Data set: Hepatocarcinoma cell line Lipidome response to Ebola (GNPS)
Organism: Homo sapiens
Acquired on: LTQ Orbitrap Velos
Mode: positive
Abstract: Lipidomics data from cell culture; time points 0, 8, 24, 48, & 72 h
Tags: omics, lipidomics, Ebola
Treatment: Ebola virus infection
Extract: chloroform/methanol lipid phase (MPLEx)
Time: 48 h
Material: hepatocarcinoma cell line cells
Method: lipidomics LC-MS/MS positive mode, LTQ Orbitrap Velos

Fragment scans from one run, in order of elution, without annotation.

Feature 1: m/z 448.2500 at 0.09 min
431.261|100, 318.284|41, 430.414|38, 413.256|33, 169.109|28, 141.181|22, 115.066|19, 371.223|16, 381.292|15, 204.189|14, 385.242|13, 111.114|13, 157.118|13, 109.025|12, 123.143|12, 113.069|11, 187.182|11, 125.121|9, 388.276|9, 397.408|8, 153.139|8, 395.096|8

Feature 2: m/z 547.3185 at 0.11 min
529.402|100, 530.367|61, 417.236|49, 528.732|34, 449.135|26, 512.302|26, 427.333|23, 473.240|19, 487.281|18, 489.399|18, 503.395|17, 311.329|16, 459.311|15, 485.371|14, 453.247|13, 341.193|13, 354.980|13, 538.684|11, 501.450|11, 511.220|11, 443.387|10, 374.251|10

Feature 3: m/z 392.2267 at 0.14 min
375.251|100, 374.345|45, 357.178|38, 113.065|31, 99.105|30, 157.087|28, 97.006|19, 115.122|15, 123.122|15, 262.220|14, 280.213|12, 329.079|11, 127.129|11, 111.043|10, 341.247|9, 153.081|9, 384.259|8, 148.977|8, 109.139|8, 332.353|8, 317.104|7, 346.167|7

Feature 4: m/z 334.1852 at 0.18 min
317.221|100, 316.222|68, 170.978|37, 169.079|37, 97.114|35, 167.146|31, 115.080|24, 111.120|24, 113.054|21, 149.114|19, 299.219|17, 157.159|17, 155.128|15, 109.087|13, 123.164|13, 225.193|13, 139.152|12, 99.111|11, 215.041|11, 217.177|7, 141.154|7, 246.148|7

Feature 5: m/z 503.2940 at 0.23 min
486.318|100, 485.513|79, 484.828|72, 373.344|52, 404.975|48, 264.327|33, 383.266|27, 445.316|27, 468.374|25, 443.253|23, 371.221|22, 459.415|21, 299.248|18, 403.298|17, 415.336|16, 457.399|16, 313.197|16, 429.438|15, 467.407|15, 441.442|13, 267.261|12, 458.679|11

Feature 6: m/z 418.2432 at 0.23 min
123.080|100, 99.043|58, 135.081|41, 401.305|41, 352.026|37, 207.942|35, 90.955|35, 115.072|33, 101.086|32, 92.074|31, 163.106|30, 163.098|29

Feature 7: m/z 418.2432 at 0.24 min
401.249|100, 402.202|54, 384.203|22, 373.278|16, 359.180|14, 275.140|12, 361.265|12, 123.085|11, 99.103|10, 127.068|9, 377.254|9, 375.262|9, 331.266|9, 383.342|8, 235.122|8, 299.124|8, 363.157|8, 342.240|8, 366.438|7, 345.193|6, 400.337|6, 374.140|6

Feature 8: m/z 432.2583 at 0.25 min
416.233|100, 415.253|71, 373.120|11, 398.299|10, 313.209|10, 375.306|9, 397.382|9, 387.352|9, 335.181|8, 99.064|8, 123.127|6, 370.395|6, 345.038|6, 389.346|5, 303.219|5, 351.343|5, 369.405|5, 319.171|5, 359.191|5, 271.031|5, 329.269|5, 157.143|4

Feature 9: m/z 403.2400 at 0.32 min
385.159|100, 386.195|74, 283.247|18, 368.196|18, 367.071|17, 357.291|15, 305.105|15, 271.141|14, 315.222|14, 359.420|13, 343.187|12, 345.198|11, 123.038|11, 358.189|10, 211.033|9, 329.228|8, 361.194|8, 255.194|7, 326.272|7, 375.270|7, 340.262|7, 386.933|7

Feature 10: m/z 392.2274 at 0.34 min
375.174|100, 374.337|55, 113.043|28, 357.189|28, 97.135|24, 99.050|22, 157.168|22, 123.132|17, 332.257|13, 356.398|13, 329.285|12, 115.127|12, 262.208|12, 111.126|11, 171.104|11, 101.101|10, 149.033|9, 140.985|8, 341.168|8, 333.348|8, 125.099|8, 167.111|7

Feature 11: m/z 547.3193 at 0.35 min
529.225|100, 530.303|48, 417.286|39, 512.382|28, 489.342|28, 427.222|28, 449.118|25, 311.321|21, 503.045|20, 459.386|15, 487.367|15, 237.197|13, 471.439|12, 470.395|11, 287.026|11, 357.261|11, 300.238|11, 501.411|11, 511.190|9, 123.082|9, 267.189|8, 447.296|8

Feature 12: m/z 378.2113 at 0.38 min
361.222|100, 360.156|85, 99.139|80, 113.050|58, 248.113|55, 115.106|48, 97.070|43, 157.025|31, 101.099|30, 343.272|28, 111.127|23, 142.114|23, 125.077|18, 141.083|18, 318.189|18, 95.125|15, 155.118|15, 123.081|15, 231.120|12, 137.140|12, 127.048|11, 109.130|10

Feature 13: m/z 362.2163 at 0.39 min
345.253|100, 99.120|21, 344.401|19, 97.075|14, 157.149|12, 113.048|11, 232.067|10, 327.212|7, 111.135|7, 101.102|7, 123.076|6, 299.222|4

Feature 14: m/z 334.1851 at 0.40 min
317.227|100, 316.271|50, 171.198|28, 115.142|26, 299.214|24, 169.107|23, 101.099|23, 99.081|22, 167.108|17, 204.147|16, 113.114|15, 149.094|15, 157.143|11, 123.069|9, 139.113|7, 283.237|7, 298.240|6, 274.225|6, 220.137|6, 143.133|6, 137.131|6, 239.122|5

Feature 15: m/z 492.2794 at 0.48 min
475.325|100, 474.367|78, 362.327|51, 432.330|50, 457.152|47, 473.409|28, 113.124|27, 157.199|23, 123.077|22, 125.101|20, 456.206|19, 169.165|15, 287.082|13, 355.203|13, 248.174|12, 404.320|12, 159.122|12, 319.218|12, 434.419|12, 425.275|11, 131.142|11, 417.346|10

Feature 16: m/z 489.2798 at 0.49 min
471.300|100, 480.859|88, 472.226|86, 391.071|28, 401.207|22, 454.349|21, 369.406|19, 431.295|15, 453.333|15, 443.432|12, 384.930|12, 445.279|11, 433.228|11, 470.393|10, 429.347|9, 223.097|9, 359.264|9, 415.234|9, 227.119|8, 271.214|8, 251.102|8, 285.005|8

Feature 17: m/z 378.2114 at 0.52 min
99.038|100, 360.134|97, 361.232|80, 248.150|63, 113.004|61, 115.035|56, 157.138|54, 101.083|51, 111.126|45, 343.247|35, 140.997|35, 123.112|21, 139.043|21, 109.118|20, 85.116|19, 318.240|15, 155.142|14, 169.076|12, 359.410|11, 137.112|11, 129.058|11, 170.169|11

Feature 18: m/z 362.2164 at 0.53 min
345.292|100, 344.165|20, 113.132|17, 157.124|12, 327.246|10, 111.069|8, 215.212|7, 181.153|5, 137.176|4, 139.165|4, 299.222|4

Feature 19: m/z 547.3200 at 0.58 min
529.261|100, 530.348|70, 417.378|54, 487.254|28, 459.292|27, 427.242|26, 512.393|20, 449.052|20, 489.283|18, 311.136|16, 501.304|15, 169.078|12, 471.299|12, 359.242|11, 511.405|11, 313.221|10, 485.271|10, 303.245|10, 473.341|10, 343.137|9, 361.190|9, 515.249|9

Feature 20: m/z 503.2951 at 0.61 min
486.279|100, 485.310|94, 405.015|49, 373.206|34, 383.211|25, 445.380|21, 415.221|21, 459.284|17, 468.356|17, 371.247|17, 484.508|16, 443.269|13, 467.380|12, 327.216|12, 265.302|11, 286.303|11, 123.147|11, 311.127|11, 285.139|11, 457.323|11, 330.142|10, 428.462|10

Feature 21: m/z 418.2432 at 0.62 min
401.249|100, 402.260|49, 359.256|24, 373.324|16, 361.286|13, 384.209|10, 383.350|10, 299.220|9, 375.296|8, 319.244|7, 345.305|7, 275.234|7, 321.169|7, 355.257|6, 374.265|6, 331.324|6, 249.180|5, 191.113|5, 377.279|5, 342.305|5, 277.196|5, 343.313|5

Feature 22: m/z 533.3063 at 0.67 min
515.255|100, 516.390|71, 524.960|66, 403.339|49, 413.318|34, 473.293|29, 498.382|26, 435.168|25, 445.239|23, 343.232|19, 521.921|18, 475.394|17, 497.212|15, 271.155|13, 255.208|13, 527.396|12, 347.259|11, 487.495|11, 197.130|11, 489.373|10, 289.171|10, 419.421|9

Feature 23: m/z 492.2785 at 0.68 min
475.273|100, 474.310|79, 362.219|62, 432.341|48, 457.303|38, 157.150|32, 123.141|28, 113.045|23, 111.123|21, 473.477|19, 171.080|15, 141.140|15, 429.465|14, 415.232|14, 165.055|11, 139.050|11, 137.163|10, 99.070|10, 115.108|10, 248.179|10, 232.268|9, 361.392|9

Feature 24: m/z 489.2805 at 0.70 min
471.251|100, 472.423|47, 480.774|44, 429.225|17, 453.319|15, 359.309|12, 391.112|12, 401.214|10, 454.302|10, 431.326|9, 285.116|9, 443.441|9, 341.251|7, 369.239|7, 385.402|7, 299.132|6, 271.226|6, 357.295|6, 281.065|6, 412.391|6, 415.325|6, 481.402|6

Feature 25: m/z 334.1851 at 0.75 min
317.173|100, 316.262|42, 97.126|29, 113.129|26, 167.155|22, 101.066|20, 171.073|20, 149.080|19, 157.165|13, 115.101|13, 109.105|12, 123.093|12, 271.156|8, 155.099|7, 153.155|7, 290.226|7, 245.958|6, 299.264|6, 276.344|6, 111.150|6, 306.149|6, 234.215|6

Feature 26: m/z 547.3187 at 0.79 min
529.399|100, 417.339|49, 530.327|44, 449.197|29, 487.265|27, 512.440|24, 528.608|20, 459.348|20, 311.339|18, 489.358|16, 473.349|16, 385.212|13, 427.306|12, 229.146|12, 123.064|12, 359.200|11, 363.225|10, 416.309|10, 361.152|9, 329.200|9, 431.307|9, 284.960|9

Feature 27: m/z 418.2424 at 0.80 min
401.300|100, 402.321|69, 359.298|27, 373.225|24, 383.310|19, 384.254|18, 361.283|17, 375.285|15, 275.225|14, 345.137|10, 321.311|10, 400.462|10, 342.400|10, 391.304|9, 287.095|9, 279.274|8, 213.148|8, 251.307|7, 169.191|7, 191.212|7, 205.107|7, 357.224|6

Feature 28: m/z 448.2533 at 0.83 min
431.236|100, 318.173|44, 430.441|33, 413.182|28, 169.119|24, 97.094|21, 123.128|16, 157.090|16, 115.043|16, 141.014|14, 109.134|14, 371.233|13, 111.088|12, 187.007|12, 381.312|10, 113.113|10, 204.188|9, 101.052|9, 127.010|9, 385.325|8, 403.167|8, 137.127|7

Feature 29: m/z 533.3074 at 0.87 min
524.945|100, 515.346|86, 516.351|55, 403.222|46, 473.291|35, 475.352|35, 435.032|24, 457.354|23, 498.348|19, 413.141|17, 471.382|15, 445.130|14, 343.234|14, 489.001|13, 514.700|13, 518.073|12, 497.443|12, 419.150|11, 385.208|10, 433.108|10, 482.503|10, 359.387|9

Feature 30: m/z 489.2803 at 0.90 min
471.287|100, 472.341|79, 480.914|57, 359.219|30, 470.496|26, 453.279|25, 454.253|23, 401.220|22, 431.289|16, 369.223|15, 415.288|12, 429.263|12, 329.110|11, 299.190|11, 391.202|10, 123.150|10, 283.175|9, 357.192|9, 211.138|9, 137.067|8, 389.087|7, 457.187|7

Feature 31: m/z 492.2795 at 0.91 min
475.316|100, 474.331|79, 362.186|65, 457.235|48, 432.260|36, 157.135|28, 123.133|28, 473.482|24, 248.104|20, 429.321|15, 115.095|14, 441.272|12, 131.086|12, 141.123|12, 153.101|12, 181.062|11, 287.172|11, 345.239|11, 456.353|11, 415.338|10, 109.132|10, 169.006|10

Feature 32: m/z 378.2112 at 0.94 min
360.137|100, 99.064|67, 115.074|66, 361.234|66, 101.125|53, 97.058|47, 157.143|46, 112.964|43, 248.190|40, 141.063|35, 343.225|29, 123.065|28, 111.071|24, 155.193|19, 139.170|18, 142.125|16, 83.052|14, 137.032|13, 131.145|10, 318.213|10, 301.274|10, 191.113|10

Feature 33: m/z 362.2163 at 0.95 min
345.265|100, 99.057|23, 344.314|22, 157.099|20, 113.155|19, 97.130|17, 101.138|12, 327.180|12, 111.132|10, 299.195|10, 115.119|9, 123.163|8, 109.149|8, 171.146|6, 187.203|5, 215.207|5, 181.210|4, 264.147|4

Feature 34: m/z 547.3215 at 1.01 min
529.176|100, 530.193|68, 417.291|62, 489.262|31, 512.420|29, 427.337|20, 311.212|20, 487.389|20, 459.279|20, 123.114|19, 237.060|16, 449.223|14, 443.369|13, 229.214|13, 535.562|12, 289.201|12, 470.408|11, 221.127|10, 473.339|10, 415.245|10, 213.004|10, 357.155|10

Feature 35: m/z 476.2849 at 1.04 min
459.303|100, 460.284|58, 431.331|14, 419.294|13, 417.281|13, 347.275|12, 357.154|12, 433.252|12, 346.244|12, 458.434|11, 123.052|11, 442.302|11, 271.148|10, 389.259|10, 377.302|9, 441.351|9, 329.211|9, 113.035|8, 345.179|8, 363.270|7, 379.087|6, 181.061|6

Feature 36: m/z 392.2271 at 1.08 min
375.242|100, 374.279|68, 99.016|31, 113.049|31, 357.201|30, 157.068|27, 332.158|16, 329.233|15, 115.132|15, 262.163|14, 123.156|13, 373.327|13, 101.083|13, 111.140|12, 153.129|11, 125.135|11, 341.223|11, 280.228|9, 325.236|9, 356.405|9, 141.135|8, 127.124|8

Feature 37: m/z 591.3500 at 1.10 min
573.320|100, 461.243|68, 531.274|40, 493.104|34, 556.336|30, 503.251|30, 574.312|26, 533.280|20, 547.236|18, 515.287|18, 471.197|17, 555.376|16, 582.799|14, 517.292|14, 419.323|13, 349.336|13, 387.175|12, 389.312|12, 545.451|12, 403.350|12, 514.491|11, 477.215|11

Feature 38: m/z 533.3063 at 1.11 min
515.228|100, 403.331|53, 516.296|52, 524.912|45, 473.388|27, 498.314|26, 435.088|22, 475.315|17, 345.158|16, 343.232|16, 489.367|15, 497.252|15, 329.098|14, 419.345|12, 445.309|11, 413.154|11, 402.421|11, 457.314|10, 387.288|10, 487.422|10, 255.100|10, 327.226|10

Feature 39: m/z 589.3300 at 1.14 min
571.183|100, 459.346|78, 572.274|59, 491.146|34, 554.380|32, 529.314|30, 401.282|23, 531.263|23, 501.277|23, 545.314|22, 513.354|20, 457.147|18, 553.305|18, 399.152|16, 285.295|14, 515.419|13, 345.194|13, 512.355|13, 385.331|12, 313.084|12, 273.270|12, 359.295|12

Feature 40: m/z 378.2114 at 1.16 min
361.313|100, 360.374|89, 115.074|63, 99.070|53, 248.245|52, 113.108|41, 97.090|40, 141.001|38, 123.049|25, 111.142|24, 101.128|23, 142.178|22, 231.264|14, 343.169|13, 85.035|12, 158.987|12, 137.118|11, 125.142|10, 129.137|9, 290.234|9, 131.133|9, 256.849|8

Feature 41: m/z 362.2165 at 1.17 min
345.133|100, 343.988|31, 99.127|23, 97.071|15, 113.049|15, 157.077|13, 115.051|10, 327.187|10, 232.114|10, 141.100|10, 111.102|9, 299.162|6, 302.344|6, 295.233|6, 285.266|6, 317.722|5, 287.002|5, 243.263|4

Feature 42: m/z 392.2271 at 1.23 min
375.218|100, 374.368|79, 113.134|35, 357.276|35, 157.119|28, 123.058|17, 341.279|13, 109.148|12, 111.136|11, 356.409|11, 262.275|10, 329.329|10, 280.164|9, 332.264|9, 149.111|9, 139.156|9, 334.268|9, 384.070|9, 171.123|9, 185.181|7, 167.142|7, 245.065|6

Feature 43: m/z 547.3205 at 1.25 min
529.366|100, 530.379|74, 417.213|68, 528.660|38, 449.254|30, 487.162|27, 512.358|27, 489.306|20, 459.368|20, 427.195|19, 511.379|17, 357.247|16, 503.271|15, 470.453|15, 471.273|14, 373.033|13, 442.512|12, 169.183|11, 311.281|11, 538.736|11, 485.527|10, 416.216|10

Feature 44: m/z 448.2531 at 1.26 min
431.273|100, 318.238|41, 413.232|27, 430.358|27, 169.056|25, 99.046|20, 157.088|19, 123.048|16, 113.037|15, 115.049|14, 111.023|12, 141.095|12, 204.134|11, 429.430|11, 381.265|10, 371.336|9, 397.313|8, 125.065|8, 187.099|8, 388.300|7, 153.173|6, 243.113|6

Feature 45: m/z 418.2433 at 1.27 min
401.272|100, 402.287|50, 359.240|16, 384.284|15, 373.380|15, 383.417|13, 123.140|11, 319.234|10, 342.325|9, 343.243|8, 299.273|8, 363.379|7, 99.098|7, 321.263|7, 137.159|6, 289.264|6, 361.298|6, 197.170|6, 261.243|6, 355.205|6, 317.274|6, 345.342|5

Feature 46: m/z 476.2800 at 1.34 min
459.250|100, 441.248|20, 346.251|19, 458.386|18, 112.986|10, 123.049|10, 399.174|8, 157.151|8, 457.369|5, 401.175|5, 111.058|5, 181.052|5, 215.140|5, 425.376|5, 329.271|4, 416.253|4

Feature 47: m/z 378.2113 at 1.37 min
361.277|100, 99.045|79, 360.215|64, 115.072|55, 97.066|42, 113.069|37, 157.084|35, 123.134|34, 111.101|31, 248.199|27, 101.122|25, 137.162|14, 142.127|10, 95.092|10, 209.118|10, 171.187|10, 336.273|9, 359.395|9, 301.127|9, 315.219|9, 231.175|8, 318.294|8

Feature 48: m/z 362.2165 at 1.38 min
345.187|100, 99.083|25, 344.186|24, 157.047|17, 113.111|17, 97.106|16, 123.055|10, 115.138|10, 101.129|9, 111.126|8, 232.221|8, 327.302|7, 295.229|6, 181.223|5, 215.151|5, 326.676|5, 165.127|5, 139.133|4, 127.053|4, 345.887|4

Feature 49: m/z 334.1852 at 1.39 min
317.232|100, 316.262|48, 101.128|23, 115.085|22, 169.139|22, 171.103|21, 113.062|21, 157.152|14, 299.090|13, 99.085|10, 141.089|8, 187.119|8, 139.038|8, 123.121|7, 149.125|7, 237.823|7, 95.132|7, 111.098|7, 257.193|7, 127.026|6, 227.051|6, 167.103|5

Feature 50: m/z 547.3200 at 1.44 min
529.386|100, 417.193|94, 530.330|93, 528.709|44, 449.147|44, 512.356|41, 489.368|40, 427.281|28, 311.370|27, 487.303|24, 343.217|23, 503.272|21, 245.164|21, 459.306|18, 415.262|17, 473.246|17, 347.241|17, 357.293|15, 511.390|15, 269.199|14, 123.133|14, 470.412|13

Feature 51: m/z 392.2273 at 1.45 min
375.160|100, 374.226|63, 357.279|39, 99.099|29, 157.128|29, 97.056|26, 113.106|24, 115.056|13, 332.198|13, 111.125|12, 329.342|12, 123.141|12, 262.229|11, 127.112|10, 101.086|9, 137.063|8, 334.283|8, 131.133|8, 149.063|7, 141.167|7, 346.362|7, 171.084|7

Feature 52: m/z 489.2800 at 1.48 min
471.241|100, 480.903|73, 472.381|55, 359.286|25, 429.173|24, 454.413|19, 401.284|17, 391.201|14, 415.225|14, 385.280|11, 123.071|11, 443.304|10, 445.231|10, 426.417|10, 283.156|10, 369.181|9, 431.218|9, 453.307|9, 377.285|8, 269.144|8, 285.148|7, 347.291|7

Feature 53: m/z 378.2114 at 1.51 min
360.187|100, 361.284|81, 99.103|55, 248.118|54, 113.100|52, 157.042|40, 115.102|36, 141.074|33, 123.058|32, 318.145|27, 142.105|24, 343.253|22, 231.125|20, 131.003|19, 95.095|14, 331.216|14, 327.228|14, 109.066|13, 85.056|11, 311.089|10, 191.222|10, 125.135|10

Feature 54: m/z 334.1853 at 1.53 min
317.136|100, 316.175|49, 171.154|32, 115.096|26, 97.136|25, 99.042|24, 157.159|24, 101.117|22, 299.060|20, 113.104|19, 169.212|19, 167.160|13, 111.126|12, 123.154|12, 271.140|10, 288.259|10, 149.095|9, 187.077|8, 183.066|8, 131.111|8, 155.099|8, 164.192|6

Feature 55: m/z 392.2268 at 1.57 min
375.194|100, 374.275|69, 357.280|40, 157.035|23, 113.028|23, 99.032|23, 115.107|21, 97.127|19, 123.113|14, 141.034|14, 262.251|14, 356.284|14, 149.105|13, 111.044|12, 332.240|12, 125.103|10, 127.115|9, 171.161|9, 341.227|9, 346.402|8, 109.117|8, 131.092|8

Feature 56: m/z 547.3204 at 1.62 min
529.310|100, 530.393|58, 417.372|53, 512.430|26, 487.253|23, 449.137|22, 427.217|16, 489.423|14, 511.385|13, 503.385|12, 443.429|10, 447.483|10, 311.322|10, 255.093|8, 123.113|8, 285.216|8, 459.329|8, 181.114|8, 501.458|8, 357.300|7, 471.402|7, 484.508|7

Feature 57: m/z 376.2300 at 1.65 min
359.200|100, 157.065|46, 341.250|37, 99.108|33, 358.332|23, 97.039|15, 113.001|11, 169.146|10, 111.031|9, 109.114|8, 141.072|7, 115.140|5, 299.113|5, 123.109|5, 101.140|5, 127.168|5, 331.380|5, 313.306|4, 125.153|4

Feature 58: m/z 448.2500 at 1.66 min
431.263|100, 318.191|42, 430.369|34, 169.088|34, 413.134|29, 99.123|21, 115.136|19, 123.158|19, 203.950|15, 97.121|14, 113.045|14, 109.081|14, 157.139|13, 371.243|13, 381.307|12, 101.065|11, 111.110|11, 187.149|10, 429.462|9, 141.076|9, 125.053|9, 126.990|7

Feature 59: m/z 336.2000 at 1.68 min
318.234|100, 319.166|45, 123.074|19, 101.120|16, 222.240|12, 248.213|11, 276.279|11, 301.206|11, 300.169|11, 290.327|9, 164.193|8, 204.255|8, 115.131|8, 113.126|7, 99.130|7, 111.147|6, 95.115|6, 124.158|6, 206.205|6, 138.102|5, 155.165|5, 237.119|5

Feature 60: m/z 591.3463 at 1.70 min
573.283|100, 461.351|48, 533.205|37, 493.139|36, 574.324|35, 556.430|29, 531.335|26, 503.164|22, 471.124|19, 405.179|17, 401.240|17, 445.063|16, 517.385|14, 529.456|13, 515.299|13, 555.362|13, 459.330|13, 582.813|12, 284.970|12, 545.335|12, 547.388|12, 514.498|11

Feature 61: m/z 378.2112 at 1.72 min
360.180|100, 361.121|98, 115.059|83, 99.074|63, 97.109|63, 248.236|57, 157.076|53, 113.045|43, 111.120|36, 101.046|28, 85.049|26, 141.187|21, 318.384|18, 231.132|18, 95.105|17, 139.098|16, 343.270|15, 137.120|14, 109.132|12, 142.113|12, 131.109|12, 332.259|11

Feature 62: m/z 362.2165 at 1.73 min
345.181|100, 344.142|26, 99.098|20, 113.063|16, 97.025|15, 327.216|12, 123.145|12, 157.136|11, 101.053|11, 111.116|8, 115.088|7, 215.162|7, 232.210|6, 317.266|6, 302.167|5, 181.076|5, 109.136|5, 141.125|5, 271.172|4

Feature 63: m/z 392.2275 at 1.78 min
374.369|100, 375.206|96, 113.139|35, 357.225|31, 97.082|29, 157.077|29, 99.050|26, 332.277|17, 329.282|16, 123.113|16, 111.123|15, 169.186|15, 115.154|14, 101.128|13, 127.070|13, 149.164|12, 262.289|11, 125.094|11, 346.326|10, 280.204|8, 341.235|8, 141.183|8
